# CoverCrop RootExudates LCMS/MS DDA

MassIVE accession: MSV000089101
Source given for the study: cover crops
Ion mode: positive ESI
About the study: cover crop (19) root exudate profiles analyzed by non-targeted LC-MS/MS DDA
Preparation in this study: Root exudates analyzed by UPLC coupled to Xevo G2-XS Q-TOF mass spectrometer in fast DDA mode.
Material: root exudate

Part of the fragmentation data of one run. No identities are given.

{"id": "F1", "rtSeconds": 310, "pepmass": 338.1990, "peak_list": {"82.064": 8, "112.112": 100, "112.122": 24, "124.082": 12, "125.083": 9, "139.960": 9, "142.083": 12, "142.093": 20, "143.089": 11, "163.114": 9, "169.087": 18, "181.089": 11, "191.119": 8, "224.165": 11, "227.129": 25, "256.152": 27, "265.224": 9, "297.138": 8}}

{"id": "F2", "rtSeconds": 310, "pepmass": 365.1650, "peak_list": {"151.070": 9, "168.968": 9, "178.159": 8, "194.097": 11, "196.174": 10, "217.127": 35, "234.082": 14, "249.116": 19, "249.161": 9, "251.095": 9, "289.143": 40, "290.154": 10, "307.152": 50, "308.150": 13, "329.182": 12, "347.184": 100, "347.203": 13, "348.196": 34}}

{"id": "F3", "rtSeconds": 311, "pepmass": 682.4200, "peak_list": {"211.068": 44, "379.206": 36, "399.075": 45, "406.062": 35, "421.951": 38, "436.113": 36, "489.090": 51, "506.982": 30, "518.359": 75, "532.273": 45, "538.254": 45, "555.119": 47, "598.346": 68, "611.678": 31, "626.950": 43, "627.870": 31, "647.132": 38, "682.417": 100}}

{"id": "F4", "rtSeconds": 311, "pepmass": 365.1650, "peak_list": {"100.082": 16, "112.115": 22, "155.010": 17, "193.125": 16, "194.092": 15, "196.166": 15, "221.088": 23, "237.111": 21, "259.121": 16, "278.118": 27, "290.159": 16, "291.161": 18, "307.144": 27, "307.156": 84, "308.152": 29, "347.181": 100, "348.185": 45, "348.274": 23}}

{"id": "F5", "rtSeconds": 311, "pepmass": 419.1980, "peak_list": {"97.066": 11, "112.117": 17, "114.095": 21, "121.010": 13, "163.112": 17, "180.145": 11, "186.117": 13, "226.194": 15, "231.106": 13, "232.039": 23, "233.085": 14, "270.102": 14, "303.189": 23, "318.174": 12, "334.102": 20, "347.199": 19, "361.225": 100, "379.202": 21}}

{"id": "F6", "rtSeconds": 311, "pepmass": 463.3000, "peak_list": {"94.062": 44, "115.099": 56, "166.128": 64, "170.120": 46, "220.077": 53, "261.975": 97, "283.723": 93, "287.190": 58, "289.085": 100, "304.126": 47, "333.073": 56, "365.131": 91, "373.140": 51, "390.188": 51, "391.246": 47, "406.215": 56, "407.792": 56, "445.242": 59}}

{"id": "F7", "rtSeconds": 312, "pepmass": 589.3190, "peak_list": {"87.046": 5, "114.093": 5, "125.027": 7, "143.119": 5, "227.175": 4, "383.280": 4, "435.260": 4, "461.340": 10, "518.322": 5, "533.863": 5, "541.000": 8, "560.771": 11, "562.642": 4, "568.843": 10, "572.216": 5, "572.285": 5, "580.343": 11, "589.315": 100}}

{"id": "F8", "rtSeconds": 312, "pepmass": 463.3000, "peak_list": {"135.086": 45, "161.097": 41, "197.084": 30, "207.089": 72, "210.147": 32, "227.188": 30, "228.190": 29, "237.148": 33, "242.098": 33, "248.013": 46, "292.174": 33, "320.188": 30, "341.245": 41, "382.041": 30, "391.235": 47, "406.247": 32, "417.141": 33, "461.224": 100}}

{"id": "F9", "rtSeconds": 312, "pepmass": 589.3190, "peak_list": {"103.048": 92, "175.102": 59, "177.111": 84, "249.139": 55, "289.713": 57, "311.178": 69, "328.896": 92, "341.270": 63, "359.113": 73, "396.797": 55, "417.841": 65, "461.720": 84, "528.350": 61, "530.139": 100, "531.120": 73, "540.811": 53, "570.276": 53, "582.328": 53}}

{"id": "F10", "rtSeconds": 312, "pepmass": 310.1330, "peak_list": {"115.000": 27, "122.994": 44, "136.104": 38, "153.041": 25, "154.052": 29, "155.117": 25, "189.165": 32, "195.136": 33, "205.986": 29, "219.068": 26, "221.117": 27, "223.064": 36, "228.114": 100, "246.112": 27, "263.910": 27, "269.178": 69, "270.149": 26, "273.088": 30}}

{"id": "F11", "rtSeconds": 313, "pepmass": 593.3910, "peak_list": {"213.210": 21, "351.253": 28, "464.335": 18, "464.828": 77, "465.343": 34, "472.880": 27, "497.916": 24, "498.877": 17, "520.877": 36, "521.361": 53, "521.380": 100, "521.872": 35, "529.398": 24, "529.883": 24, "530.129": 21, "564.742": 18, "584.888": 17, "584.930": 23}}

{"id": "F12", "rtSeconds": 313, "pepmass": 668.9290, "peak_list": {"228.161": 34, "236.017": 41, "243.137": 34, "334.660": 42, "352.191": 29, "384.248": 35, "390.254": 29, "438.074": 33, "475.804": 35, "535.161": 38, "580.388": 100, "585.013": 66, "597.404": 30, "625.875": 38, "647.925": 43, "654.936": 30, "660.303": 34, "660.339": 33}}

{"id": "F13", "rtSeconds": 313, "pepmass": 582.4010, "peak_list": {"126.090": 29, "224.151": 33, "227.182": 66, "305.098": 32, "341.262": 34, "348.666": 31, "444.348": 44, "444.826": 29, "454.346": 34, "456.328": 42, "508.374": 31, "509.902": 32, "510.382": 100, "517.865": 34, "519.231": 34, "536.086": 35, "538.702": 50, "582.401": 68}}

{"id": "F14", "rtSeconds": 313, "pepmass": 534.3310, "peak_list": {"224.150": 55, "227.182": 64, "237.115": 70, "247.137": 91, "277.239": 60, "283.181": 66, "292.097": 53, "348.746": 53, "380.243": 100, "383.881": 55, "435.146": 57, "436.327": 57, "448.002": 55, "455.676": 62, "475.050": 66, "476.154": 96, "491.290": 98, "516.345": 81}}

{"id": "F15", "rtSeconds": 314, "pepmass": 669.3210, "peak_list": {"213.047": 5, "279.111": 4, "293.115": 18, "355.225": 4, "410.299": 4, "411.241": 6, "411.316": 8, "528.623": 9, "540.064": 13, "552.829": 13, "556.063": 5, "590.036": 21, "615.894": 5, "628.946": 6, "631.829": 5, "638.458": 5, "654.438": 8, "669.331": 100}}

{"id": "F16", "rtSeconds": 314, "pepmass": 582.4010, "peak_list": {"210.153": 34, "227.180": 57, "228.167": 41, "241.149": 36, "242.163": 34, "324.762": 36, "381.298": 72, "388.787": 39, "421.132": 34, "437.839": 41, "445.863": 100, "453.344": 46, "468.992": 56, "508.396": 39, "510.370": 41, "510.389": 43, "510.890": 68, "556.390": 44}}

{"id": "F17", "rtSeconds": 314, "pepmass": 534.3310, "peak_list": {"110.069": 10, "222.036": 10, "341.246": 11, "355.287": 8, "380.273": 10, "391.084": 9, "392.241": 9, "396.287": 11, "397.802": 9, "425.824": 10, "435.053": 9, "447.167": 11, "459.267": 15, "467.374": 8, "468.812": 11, "472.203": 22, "503.603": 18, "534.339": 100}}

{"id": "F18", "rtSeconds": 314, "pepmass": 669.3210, "peak_list": {"135.033": 52, "207.133": 48, "256.078": 100, "338.120": 40, "388.776": 38, "397.048": 40, "411.190": 48, "512.997": 40, "540.178": 40, "576.358": 44, "582.257": 38, "587.633": 48, "616.216": 43, "620.357": 38, "638.383": 37, "639.924": 44, "654.429": 76, "660.761": 82}}

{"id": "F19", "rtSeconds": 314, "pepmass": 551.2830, "peak_list": {"110.990": 100, "138.113": 47, "208.141": 44, "226.144": 51, "249.076": 51, "260.132": 69, "369.291": 65, "378.312": 53, "390.320": 45, "413.807": 51, "426.191": 53, "426.811": 51, "452.180": 93, "486.330": 80, "507.850": 45, "532.272": 89, "542.831": 67, "546.388": 55}}

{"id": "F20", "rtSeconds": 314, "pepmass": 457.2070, "peak_list": {"97.072": 39, "112.109": 32, "148.131": 93, "190.136": 32, "191.079": 100, "213.139": 27, "273.217": 48, "305.203": 25, "369.718": 28, "387.205": 34, "388.282": 28, "399.212": 45, "402.765": 30, "415.209": 27, "419.251": 53, "423.129": 30, "428.246": 86, "428.733": 35}}

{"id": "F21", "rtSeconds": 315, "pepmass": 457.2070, "peak_list": {"109.083": 28, "147.107": 34, "212.136": 36, "261.068": 48, "272.081": 46, "273.124": 32, "279.221": 63, "280.131": 33, "281.110": 32, "324.167": 30, "357.217": 32, "357.899": 30, "363.139": 45, "396.297": 30, "423.226": 40, "428.240": 100, "436.529": 33, "439.240": 38}}

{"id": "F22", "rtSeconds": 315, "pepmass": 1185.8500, "peak_list": {"593.272": 2, "653.300": 2, "743.688": 3, "864.832": 2, "890.185": 2, "1014.674": 5, "1040.822": 2, "1058.267": 2, "1088.745": 2, "1098.486": 2, "1122.448": 2, "1140.438": 2, "1142.093": 2, "1144.680": 2, "1151.335": 2, "1161.152": 2, "1168.743": 2, "1185.832": 100}}

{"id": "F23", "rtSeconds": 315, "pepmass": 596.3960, "peak_list": {"98.100": 31, "140.077": 29, "221.119": 42, "238.151": 31, "274.707": 22, "349.175": 38, "382.015": 22, "464.211": 39, "480.183": 35, "485.251": 28, "492.298": 70, "514.962": 32, "522.290": 23, "525.433": 100, "530.827": 26, "540.858": 23, "561.341": 41, "577.233": 28}}

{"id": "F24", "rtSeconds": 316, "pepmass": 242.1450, "peak_list": {"79.053": 15, "81.072": 22, "83.085": 21, "96.082": 22, "97.065": 17, "98.100": 9, "100.080": 8, "100.114": 15, "110.091": 9, "114.092": 61, "124.079": 83, "124.087": 12, "125.063": 100, "142.087": 17, "196.171": 34, "199.063": 11, "199.099": 13, "227.078": 13}}

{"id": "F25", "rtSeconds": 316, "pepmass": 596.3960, "peak_list": {"128.111": 43, "195.074": 46, "234.117": 45, "324.271": 41, "333.226": 45, "347.218": 42, "393.466": 42, "409.156": 43, "422.109": 46, "462.266": 100, "485.988": 48, "503.892": 45, "510.145": 42, "510.856": 43, "552.269": 42, "554.560": 39, "568.338": 97, "588.734": 54}}

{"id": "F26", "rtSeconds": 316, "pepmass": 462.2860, "peak_list": {"111.047": 36, "112.115": 75, "114.091": 37, "114.098": 70, "158.116": 39, "220.184": 42, "277.210": 36, "279.208": 49, "301.199": 35, "303.139": 62, "305.130": 34, "337.219": 35, "341.237": 36, "387.277": 40, "396.195": 51, "418.126": 44, "460.307": 42, "462.282": 100}}

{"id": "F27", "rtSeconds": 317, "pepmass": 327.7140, "peak_list": {"79.056": 8, "114.095": 100, "115.095": 11, "119.096": 12, "138.129": 9, "139.057": 9, "148.119": 18, "172.160": 8, "175.094": 9, "198.156": 10, "199.187": 7, "209.170": 11, "210.181": 8, "233.100": 8, "246.158": 17, "279.211": 12, "307.165": 13, "310.271": 8}}

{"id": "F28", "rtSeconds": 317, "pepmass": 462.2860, "peak_list": {"114.089": 54, "116.073": 44, "165.067": 44, "168.140": 45, "196.168": 66, "210.155": 56, "227.094": 88, "227.182": 63, "268.214": 50, "317.160": 62, "336.234": 76, "339.817": 59, "343.143": 41, "345.084": 72, "365.254": 43, "379.280": 54, "403.820": 41, "445.302": 100}}

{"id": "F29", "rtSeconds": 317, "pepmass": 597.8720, "peak_list": {"127.083": 65, "269.237": 57, "356.252": 52, "397.298": 65, "424.104": 55, "426.350": 46, "450.178": 46, "461.784": 48, "500.099": 49, "519.029": 46, "533.862": 74, "536.280": 43, "540.859": 46, "553.219": 42, "567.912": 60, "569.686": 66, "580.415": 69, "580.456": 100}}

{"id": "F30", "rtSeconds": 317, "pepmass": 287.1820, "peak_list": {"78.033": 17, "106.027": 31, "106.037": 11, "107.041": 8, "109.066": 6, "114.092": 11, "123.055": 100, "158.067": 11, "178.114": 11, "187.073": 10, "192.078": 6, "193.051": 7, "205.125": 6, "205.140": 10, "206.102": 10, "216.996": 9, "247.144": 16, "270.183": 7}}

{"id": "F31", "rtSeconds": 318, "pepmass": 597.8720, "peak_list": {"280.165": 81, "354.249": 58, "357.012": 77, "427.255": 81, "456.827": 63, "474.979": 60, "481.185": 70, "513.381": 63, "516.756": 65, "519.269": 77, "541.369": 98, "559.311": 58, "563.386": 100, "564.285": 100, "564.437": 72, "572.346": 67, "581.749": 100, "583.900": 67}}

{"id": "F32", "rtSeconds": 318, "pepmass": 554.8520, "peak_list": {"112.116": 62, "126.128": 42, "269.200": 58, "275.210": 77, "277.179": 35, "291.142": 55, "311.206": 54, "315.218": 100, "322.737": 37, "340.262": 50, "378.846": 42, "405.321": 37, "431.143": 42, "449.895": 50, "478.786": 38, "497.847": 47, "507.404": 36, "525.231": 42}}

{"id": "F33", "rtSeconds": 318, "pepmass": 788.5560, "peak_list": {"263.139": 1, "436.267": 1, "445.098": 3, "454.827": 2, "475.329": 1, "492.285": 2, "512.029": 2, "513.118": 2, "522.063": 3, "554.868": 2, "593.655": 1, "632.277": 1, "636.142": 2, "692.426": 2, "744.771": 1, "773.534": 2, "783.758": 2, "788.564": 100}}

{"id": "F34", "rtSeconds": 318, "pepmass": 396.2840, "peak_list": {"112.115": 9, "114.091": 17, "114.098": 11, "166.125": 14, "188.090": 19, "195.101": 12, "196.168": 13, "206.115": 14, "213.193": 16, "223.091": 14, "250.129": 9, "265.228": 9, "265.239": 22, "282.261": 9, "303.162": 11, "339.178": 8, "378.318": 100, "379.210": 8}}

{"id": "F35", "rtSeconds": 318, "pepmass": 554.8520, "peak_list": {"101.077": 57, "123.946": 69, "250.093": 52, "366.759": 40, "380.059": 37, "381.104": 40, "423.169": 38, "424.697": 100, "424.753": 46, "436.731": 49, "464.733": 45, "472.211": 43, "491.243": 51, "509.061": 51, "510.782": 42, "534.358": 52, "536.830": 49, "544.843": 38}}

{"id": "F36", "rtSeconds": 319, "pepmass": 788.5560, "peak_list": {"429.955": 4, "522.670": 2, "524.237": 2, "537.106": 2, "579.206": 2, "584.270": 2, "612.303": 2, "629.830": 2, "664.957": 4, "685.872": 2, "709.316": 2, "716.200": 2, "771.181": 3, "771.366": 5, "772.510": 3, "773.530": 2, "776.378": 2, "788.564": 100}}

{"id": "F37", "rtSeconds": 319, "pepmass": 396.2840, "peak_list": {"100.112": 24, "110.066": 14, "112.110": 7, "114.095": 20, "193.096": 16, "195.195": 11, "213.194": 12, "213.204": 19, "265.223": 7, "265.241": 6, "266.240": 13, "278.220": 7, "279.209": 17, "282.253": 7, "291.109": 6, "321.130": 8, "378.314": 100, "379.321": 11}}

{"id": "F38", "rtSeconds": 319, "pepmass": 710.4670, "peak_list": {"135.084": 56, "329.213": 44, "342.220": 92, "359.103": 82, "404.436": 100, "447.203": 60, "505.585": 50, "528.215": 48, "533.403": 44, "561.937": 40, "617.136": 52, "619.316": 79, "620.951": 48, "631.328": 71, "642.370": 58, "649.327": 48, "670.114": 90, "682.328": 53}}

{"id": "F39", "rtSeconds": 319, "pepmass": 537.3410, "peak_list": {"114.092": 21, "288.196": 28, "295.200": 28, "303.709": 24, "335.746": 27, "351.740": 29, "399.792": 23, "408.283": 100, "408.300": 32, "408.777": 34, "417.296": 25, "456.823": 27, "464.820": 34, "464.836": 67, "465.316": 36, "465.336": 33, "490.142": 21, "537.338": 39}}

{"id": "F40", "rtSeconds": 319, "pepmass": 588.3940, "peak_list": {"133.096": 67, "219.101": 47, "255.177": 67, "256.128": 47, "275.130": 55, "300.921": 45, "331.740": 48, "413.207": 58, "431.220": 98, "469.110": 43, "477.346": 57, "489.021": 50, "514.866": 57, "517.377": 82, "539.183": 45, "557.750": 100, "580.404": 48, "580.424": 59}}

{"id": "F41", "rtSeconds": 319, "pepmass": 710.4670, "peak_list": {"177.128": 2, "223.160": 3, "559.329": 2, "563.712": 2, "592.616": 2, "595.402": 1, "615.159": 2, "632.963": 2, "645.842": 2, "653.963": 4, "660.333": 1, "678.407": 2, "688.921": 2, "693.772": 1, "701.468": 3, "705.972": 2, "707.472": 1, "710.477": 100}}

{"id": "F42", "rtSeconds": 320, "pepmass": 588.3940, "peak_list": {"267.003": 38, "269.111": 59, "280.162": 44, "293.061": 44, "364.186": 32, "382.185": 32, "414.400": 55, "455.974": 56, "458.527": 31, "465.316": 34, "503.111": 31, "512.673": 41, "519.208": 100, "529.348": 36, "543.906": 41, "551.755": 40, "553.794": 32, "566.779": 38}}

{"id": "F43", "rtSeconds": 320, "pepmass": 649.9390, "peak_list": {"104.051": 11, "133.083": 10, "143.111": 10, "293.112": 13, "341.251": 17, "462.835": 9, "464.831": 22, "521.368": 17, "568.912": 8, "577.430": 10, "577.914": 33, "578.414": 23, "586.444": 8, "620.147": 9, "640.936": 17, "640.960": 17, "641.471": 26, "649.948": 100}}

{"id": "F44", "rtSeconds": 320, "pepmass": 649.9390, "peak_list": {"351.253": 28, "464.329": 53, "520.871": 27, "521.365": 36, "529.416": 32, "577.422": 25, "577.893": 50, "577.919": 79, "578.420": 48, "586.421": 38, "633.448": 41, "640.947": 41, "640.971": 100, "641.434": 61, "641.452": 47, "641.948": 55, "643.771": 36, "649.932": 72}}

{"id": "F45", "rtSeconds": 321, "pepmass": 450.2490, "peak_list": {"87.042": 48, "89.060": 70, "113.113": 72, "114.088": 70, "114.101": 62, "115.100": 47, "146.097": 68, "159.021": 47, "219.124": 100, "288.944": 55, "293.028": 62, "309.216": 50, "331.249": 50, "375.255": 77, "392.692": 65, "407.207": 55, "419.304": 48, "433.232": 78}}

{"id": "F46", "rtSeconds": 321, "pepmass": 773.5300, "peak_list": {"232.164": 1, "309.176": 1, "478.196": 1, "523.098": 2, "618.526": 1, "629.284": 1, "630.501": 1, "653.255": 1, "669.430": 2, "671.575": 1, "701.239": 2, "720.805": 1, "721.191": 1, "755.922": 1, "757.349": 1, "765.304": 1, "767.047": 1, "773.537": 100}}

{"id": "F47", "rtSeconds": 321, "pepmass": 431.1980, "peak_list": {"114.098": 100, "121.099": 39, "132.086": 34, "172.094": 28, "196.173": 30, "222.162": 73, "224.154": 33, "233.140": 33, "236.948": 44, "282.890": 34, "286.797": 37, "330.153": 27, "335.391": 32, "363.165": 30, "371.233": 27, "381.650": 53, "398.203": 39, "413.272": 28}}

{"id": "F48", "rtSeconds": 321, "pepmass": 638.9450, "peak_list": {"114.097": 22, "228.160": 39, "336.242": 36, "341.241": 37, "358.268": 27, "557.928": 50, "564.230": 28, "566.437": 35, "567.421": 100, "582.350": 29, "596.404": 66, "598.743": 83, "625.914": 26, "630.404": 25, "630.440": 27, "630.465": 42, "630.958": 60, "638.937": 41}}

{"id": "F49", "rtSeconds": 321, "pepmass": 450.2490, "peak_list": {"89.067": 51, "102.069": 56, "112.109": 45, "114.088": 39, "114.092": 91, "212.179": 59, "221.081": 48, "279.709": 48, "287.719": 62, "322.174": 46, "322.733": 67, "322.750": 76, "327.062": 42, "343.312": 46, "351.245": 51, "379.280": 100, "391.835": 40, "399.070": 54}}

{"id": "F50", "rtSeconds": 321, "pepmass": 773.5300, "peak_list": {"282.147": 2, "364.932": 1, "371.284": 1, "400.118": 1, "432.291": 1, "461.176": 1, "517.272": 1, "546.227": 1, "562.299": 1, "672.453": 1, "674.465": 1, "674.936": 1, "696.332": 1, "700.807": 1, "747.414": 1, "751.812": 1, "756.543": 1, "773.540": 100}}

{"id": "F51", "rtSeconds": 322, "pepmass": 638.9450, "peak_list": {"156.085": 13, "228.169": 22, "241.156": 14, "446.861": 14, "501.377": 16, "515.861": 14, "522.342": 14, "557.913": 17, "557.929": 25, "560.316": 14, "566.420": 18, "567.422": 19, "574.417": 13, "629.936": 14, "630.472": 57, "630.952": 21, "631.457": 14, "638.950": 100}}

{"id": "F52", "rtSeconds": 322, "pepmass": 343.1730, "peak_list": {"112.117": 85, "133.084": 55, "140.071": 38, "149.142": 40, "171.123": 100, "197.105": 77, "200.204": 49, "209.174": 86, "221.136": 40, "235.130": 34, "258.047": 41, "261.123": 50, "262.076": 41, "267.069": 37, "301.109": 69, "305.162": 41, "326.308": 41, "343.174": 78}}

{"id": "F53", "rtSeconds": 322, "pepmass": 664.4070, "peak_list": {"89.062": 27, "89.071": 14, "126.102": 13, "133.087": 100, "134.088": 17, "177.105": 20, "177.116": 53, "231.160": 20, "248.066": 25, "371.045": 14, "389.098": 15, "390.276": 15, "562.739": 14, "575.245": 19, "578.349": 14, "584.388": 17, "591.338": 19, "659.544": 18}}

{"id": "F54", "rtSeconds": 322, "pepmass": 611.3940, "peak_list": {"133.085": 48, "155.103": 59, "171.112": 41, "241.120": 100, "291.148": 41, "292.151": 45, "300.119": 36, "326.289": 45, "332.227": 37, "467.988": 41, "479.300": 52, "484.398": 38, "533.857": 45, "565.482": 52, "575.408": 66, "581.859": 59, "594.322": 51, "597.412": 59}}

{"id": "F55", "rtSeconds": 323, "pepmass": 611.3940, "peak_list": {"226.110": 26, "255.174": 29, "261.133": 27, "327.159": 23, "352.260": 27, "365.155": 24, "387.122": 23, "423.237": 34, "447.302": 31, "466.264": 24, "481.269": 31, "521.821": 24, "527.921": 23, "543.439": 33, "552.199": 27, "575.135": 27, "591.374": 26, "603.261": 100}}

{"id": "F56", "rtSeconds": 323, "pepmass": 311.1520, "peak_list": {"94.072": 5, "105.037": 6, "112.115": 7, "126.074": 17, "149.067": 5, "155.067": 42, "196.132": 5, "207.100": 5, "211.144": 5, "219.129": 6, "229.113": 7, "229.990": 5, "252.910": 9, "253.142": 100, "254.142": 10, "254.156": 15, "293.171": 21, "294.174": 8}}

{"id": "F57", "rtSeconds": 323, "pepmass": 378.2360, "peak_list": {"69.070": 40, "93.070": 41, "106.070": 96, "147.045": 46, "147.113": 36, "161.124": 35, "163.036": 44, "171.086": 100, "189.105": 40, "238.153": 58, "246.858": 45, "265.139": 38, "272.184": 43, "287.171": 43, "289.980": 39, "292.211": 39, "296.133": 49, "300.207": 38}}

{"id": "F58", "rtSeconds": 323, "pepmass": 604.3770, "peak_list": {"265.133": 10, "273.209": 7, "292.151": 8, "370.304": 6, "407.106": 8, "439.169": 7, "457.932": 7, "458.057": 15, "496.206": 7, "544.931": 6, "545.914": 7, "547.016": 18, "563.352": 6, "582.907": 7, "590.378": 10, "595.931": 7, "596.294": 7, "604.386": 100}}

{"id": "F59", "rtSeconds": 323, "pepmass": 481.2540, "peak_list": {"197.143": 55, "213.165": 100, "265.119": 79, "278.894": 55, "321.177": 71, "338.204": 65, "361.183": 63, "365.242": 53, "379.221": 84, "389.201": 90, "390.087": 63, "405.229": 94, "423.231": 71, "424.258": 55, "436.147": 53, "441.894": 66, "442.312": 61, "463.256": 74}}

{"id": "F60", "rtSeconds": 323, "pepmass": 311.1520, "peak_list": {"94.038": 5, "95.086": 9, "155.071": 52, "155.078": 13, "178.126": 4, "194.124": 10, "195.103": 6, "196.127": 5, "211.141": 6, "225.080": 7, "230.091": 6, "237.064": 5, "253.136": 52, "253.150": 100, "254.141": 7, "254.152": 14, "293.119": 10, "293.177": 77}}

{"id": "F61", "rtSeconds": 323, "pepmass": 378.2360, "peak_list": {"79.060": 100, "114.088": 79, "117.073": 55, "118.141": 65, "143.089": 73, "157.110": 60, "192.973": 60, "198.065": 55, "205.039": 68, "223.083": 56, "227.062": 58, "319.066": 66, "321.127": 77, "337.188": 95, "343.214": 76, "361.199": 94, "361.255": 65, "363.236": 65}}

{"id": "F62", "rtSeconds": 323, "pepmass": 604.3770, "peak_list": {"155.039": 100, "284.182": 47, "307.167": 71, "309.236": 38, "350.231": 81, "360.020": 79, "434.084": 39, "457.278": 40, "467.297": 47, "482.806": 54, "562.306": 40, "568.511": 42, "568.814": 68, "569.880": 61, "571.861": 39, "574.373": 40, "586.150": 57, "596.367": 39}}

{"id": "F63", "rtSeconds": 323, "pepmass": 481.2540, "peak_list": {"112.119": 49, "123.083": 35, "220.190": 32, "248.218": 44, "266.106": 39, "280.208": 59, "337.729": 33, "345.707": 42, "361.026": 41, "361.202": 49, "365.127": 35, "379.201": 35, "379.215": 100, "389.821": 68, "423.229": 39, "424.035": 45, "424.243": 41, "463.255": 57}}

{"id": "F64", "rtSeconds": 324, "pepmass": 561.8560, "peak_list": {"149.100": 55, "193.134": 48, "217.089": 42, "357.681": 60, "367.183": 69, "381.169": 84, "393.297": 64, "407.111": 52, "418.958": 51, "446.868": 87, "471.352": 55, "528.821": 73, "533.256": 46, "536.153": 100, "539.785": 60, "548.818": 76, "551.360": 45, "553.390": 45}}

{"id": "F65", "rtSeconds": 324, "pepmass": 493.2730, "peak_list": {"89.066": 100, "95.048": 72, "103.982": 88, "127.078": 70, "278.990": 91, "279.184": 70, "285.730": 65, "320.179": 60, "322.240": 79, "351.112": 70, "363.148": 77, "376.273": 65, "383.222": 63, "397.194": 63, "409.068": 93, "411.653": 91, "449.254": 86, "477.269": 81}}

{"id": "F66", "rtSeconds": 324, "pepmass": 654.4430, "peak_list": {"114.091": 60, "398.312": 49, "409.030": 81, "414.329": 47, "428.732": 65, "469.716": 61, "487.667": 58, "509.413": 72, "527.246": 49, "536.255": 88, "538.408": 58, "570.093": 60, "632.931": 88, "636.474": 67, "637.475": 100, "638.458": 61, "641.410": 53, "644.744": 63}}

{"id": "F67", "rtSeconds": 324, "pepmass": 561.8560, "peak_list": {"89.068": 87, "173.076": 41, "241.119": 66, "288.249": 50, "296.043": 52, "355.156": 43, "358.243": 47, "396.324": 76, "417.882": 46, "423.212": 100, "423.820": 41, "449.207": 40, "482.650": 40, "497.320": 58, "499.257": 88, "522.301": 53, "524.036": 50, "534.331": 43}}

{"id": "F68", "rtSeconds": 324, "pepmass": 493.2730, "peak_list": {"152.009": 4, "210.149": 6, "222.161": 10, "226.170": 6, "251.107": 4, "267.161": 8, "283.120": 4, "343.177": 4, "370.207": 5, "372.259": 4, "377.217": 4, "380.222": 6, "405.316": 4, "413.235": 4, "424.262": 5, "443.675": 4, "457.043": 5, "493.272": 100}}

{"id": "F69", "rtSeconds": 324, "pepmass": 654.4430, "peak_list": {"253.129": 58, "286.185": 60, "300.910": 55, "411.299": 80, "414.191": 56, "440.070": 67, "454.364": 67, "477.139": 64, "516.832": 100, "521.939": 93, "538.183": 75, "561.717": 71, "567.310": 62, "582.259": 75, "611.338": 89, "619.425": 71, "627.051": 62, "638.225": 85}}

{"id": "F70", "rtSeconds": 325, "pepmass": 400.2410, "peak_list": {"98.102": 13, "112.078": 10, "114.098": 27, "126.094": 20, "144.104": 66, "182.120": 10, "215.184": 33, "225.085": 12, "226.182": 100, "227.181": 11, "246.137": 9, "286.202": 11, "286.210": 25, "292.148": 9, "305.135": 12, "318.181": 9, "359.178": 9, "359.719": 10}}

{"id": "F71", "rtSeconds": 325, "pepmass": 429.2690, "peak_list": {"114.090": 100, "114.097": 58, "178.094": 7, "180.097": 8, "184.025": 12, "227.169": 10, "227.185": 8, "228.161": 26, "229.145": 7, "245.182": 7, "254.209": 6, "279.205": 8, "286.168": 15, "304.907": 8, "315.187": 7, "332.271": 7, "384.268": 9, "389.160": 8}}

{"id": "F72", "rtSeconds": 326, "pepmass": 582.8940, "peak_list": {"114.092": 56, "114.100": 49, "210.148": 24, "268.221": 32, "322.242": 24, "324.756": 24, "341.239": 31, "358.270": 36, "381.296": 35, "437.320": 35, "437.843": 41, "453.821": 24, "471.363": 25, "501.381": 23, "510.376": 99, "510.879": 27, "512.322": 24, "582.889": 100}}

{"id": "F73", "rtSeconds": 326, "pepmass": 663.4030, "peak_list": {"89.060": 29, "99.049": 13, "111.052": 21, "133.085": 100, "133.098": 21, "144.116": 16, "177.109": 23, "187.104": 19, "205.102": 14, "207.127": 14, "339.182": 16, "341.275": 29, "347.211": 12, "526.313": 12, "531.643": 13, "581.258": 15, "585.896": 13, "598.468": 12}}

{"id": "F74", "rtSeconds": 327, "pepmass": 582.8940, "peak_list": {"114.096": 68, "210.149": 40, "228.163": 100, "325.268": 42, "331.743": 39, "381.293": 63, "383.897": 48, "388.793": 37, "397.791": 73, "435.333": 49, "445.318": 39, "454.327": 49, "501.377": 57, "510.380": 63, "510.873": 58, "517.365": 42, "573.908": 93, "574.405": 88}}
